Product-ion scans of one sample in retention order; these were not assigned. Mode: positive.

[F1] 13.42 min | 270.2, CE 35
big peaks (>30%):
252.9
small peaks (<5%):
217.0

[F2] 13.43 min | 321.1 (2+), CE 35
big peaks (>30%):
130.0	256.8	312.6	383.2	512.2
mid-size peaks (5-30%):
238.8	247.7	280.7	289.6	313.2	384.2	423.2	513.2	552.2

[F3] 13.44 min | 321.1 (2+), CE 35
big peaks (>30%):
130.0	256.6	312.5	383.2	512.2
mid-size peaks (5-30%):
160.1	247.7	257.4	289.6	290.4	313.2	384.2	513.2	552.2

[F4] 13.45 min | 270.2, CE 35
big peaks (>30%):
252.9
small peaks (<5%):
217.0

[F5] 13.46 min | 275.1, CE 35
big peaks (>30%):
257.1
mid-size peaks (5-30%):
185.1	196.2	197.2	214.9	230.2	231.1	233.1	234.0	243.2	245.3	256.4	258.1	260.2

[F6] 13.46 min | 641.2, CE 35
big peaks (>30%):
383.2	512.2
mid-size peaks (5-30%):
494.2	623.2

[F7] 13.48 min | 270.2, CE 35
big peaks (>30%):
253.0
mid-size peaks (5-30%):
137.1	217.1	252.4
small peaks (<5%):
251.2

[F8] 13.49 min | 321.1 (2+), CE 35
big peaks (>30%):
130.1	256.7	312.5	383.2	512.2
mid-size peaks (5-30%):
247.5	275.2	280.5	289.7	302.4	303.2	313.5	423.4	552.3

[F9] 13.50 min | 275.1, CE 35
big peaks (>30%):
257.1
mid-size peaks (5-30%):
185.1	196.2	199.1	215.1	229.2	230.1	231.1	233.2	243.2	247.2	258.2	261.4	266.0

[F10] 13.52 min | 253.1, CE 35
big peaks (>30%):
136.1	236.1
mid-size peaks (5-30%):
144.9	163.0	207.0	211.3	217.1	224.2	225.2	235.1
small peaks (<5%):
199.2	212.1	238.3	243.9

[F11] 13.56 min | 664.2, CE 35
big peaks (>30%):
265.0	306.9	365.0	628.5
mid-size peaks (5-30%):
211.0	322.8	364.2	438.3	439.0	454.9	460.3	496.7	592.7	646.4

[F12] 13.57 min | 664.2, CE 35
big peaks (>30%):
648.2	649.0
mid-size peaks (5-30%):
366.8	458.9	473.2	492.7	497.2	504.0	516.8	524.5	534.4	562.1	630.6	631.3

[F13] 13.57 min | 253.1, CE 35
big peaks (>30%):
136.0	162.9	235.2	236.1
mid-size peaks (5-30%):
90.8	127.0	137.1	145.0	199.1	207.1	211.2	217.0	225.3	243.7

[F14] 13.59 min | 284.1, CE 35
big peaks (>30%):
152.1
mid-size peaks (5-30%):
266.8

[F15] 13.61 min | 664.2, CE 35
big peaks (>30%):
264.9	307.2	364.4	365.0	438.6	496.1	590.9	628.0	628.8
mid-size peaks (5-30%):
211.2	255.1	322.9	454.6	496.9

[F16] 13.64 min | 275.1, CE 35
big peaks (>30%):
257.0
mid-size peaks (5-30%):
131.2	173.2	185.0	196.2	199.1	213.3	215.0	229.1	233.2	239.1	243.2	258.2	259.3

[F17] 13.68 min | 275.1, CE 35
big peaks (>30%):
257.1
mid-size peaks (5-30%):
131.1	185.1	196.1	213.2	215.1	243.2	261.3
small peaks (<5%):
173.2	229.2	240.2	258.2	260.4	265.9

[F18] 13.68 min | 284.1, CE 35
big peaks (>30%):
152.1	266.4	267.0
mid-size peaks (5-30%):
105.0	163.0	169.1	239.2
small peaks (<5%):
180.1	238.2	255.3	265.5

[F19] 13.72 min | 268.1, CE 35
big peaks (>30%):
252.4	253.1
mid-size peaks (5-30%):
155.1	196.3	226.2	227.2	228.3	229.1	234.9	241.2	251.5	254.3	255.3	260.9

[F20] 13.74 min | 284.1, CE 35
big peaks (>30%):
267.0
mid-size peaks (5-30%):
105.0	152.1	169.1	239.3	266.2
small peaks (<5%):
163.0	180.2	241.3	247.5	255.2	256.2	265.2	269.2

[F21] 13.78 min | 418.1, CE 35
big peaks (>30%):
332.2	356.2	374.2	400.3
mid-size peaks (5-30%):
134.0	152.2	170.2	338.2

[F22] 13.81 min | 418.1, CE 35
big peaks (>30%):
356.2	374.2	400.2
mid-size peaks (5-30%):
134.2	152.1	170.1	332.3	338.2

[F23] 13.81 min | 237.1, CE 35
big peaks (>30%):
146.1
mid-size peaks (5-30%):
219.0

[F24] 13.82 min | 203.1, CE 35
big peaks (>30%):
157.1
mid-size peaks (5-30%):
86.1
small peaks (<5%):
185.1

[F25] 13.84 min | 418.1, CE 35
big peaks (>30%):
356.3	374.3	400.2
mid-size peaks (5-30%):
134.1	152.2	170.1	332.3	338.3

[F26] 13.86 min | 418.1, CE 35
big peaks (>30%):
332.2	356.2	374.2	400.2
mid-size peaks (5-30%):
134.1	152.1	170.1	338.3

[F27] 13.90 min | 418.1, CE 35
big peaks (>30%):
332.2	356.2	374.3	400.2
mid-size peaks (5-30%):
134.1	152.1	170.1	338.3

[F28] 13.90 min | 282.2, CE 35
big peaks (>30%):
228.9
mid-size peaks (5-30%):
134.1	163.0	246.9	264.2
small peaks (<5%):
85.0	159.1	211.3	265.0

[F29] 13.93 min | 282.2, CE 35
big peaks (>30%):
229.0
mid-size peaks (5-30%):
134.1	163.0	247.0
small peaks (<5%):
85.0	159.1	211.2	246.3	264.3	265.0

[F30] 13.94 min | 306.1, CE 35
big peaks (>30%):
144.0

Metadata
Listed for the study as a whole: Medicago truncatula, blank sample
Acquired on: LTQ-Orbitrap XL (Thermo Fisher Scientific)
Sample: treatment: Unlabeled; organism: Medicago truncatula; cultivar: Jemalong A17
Project: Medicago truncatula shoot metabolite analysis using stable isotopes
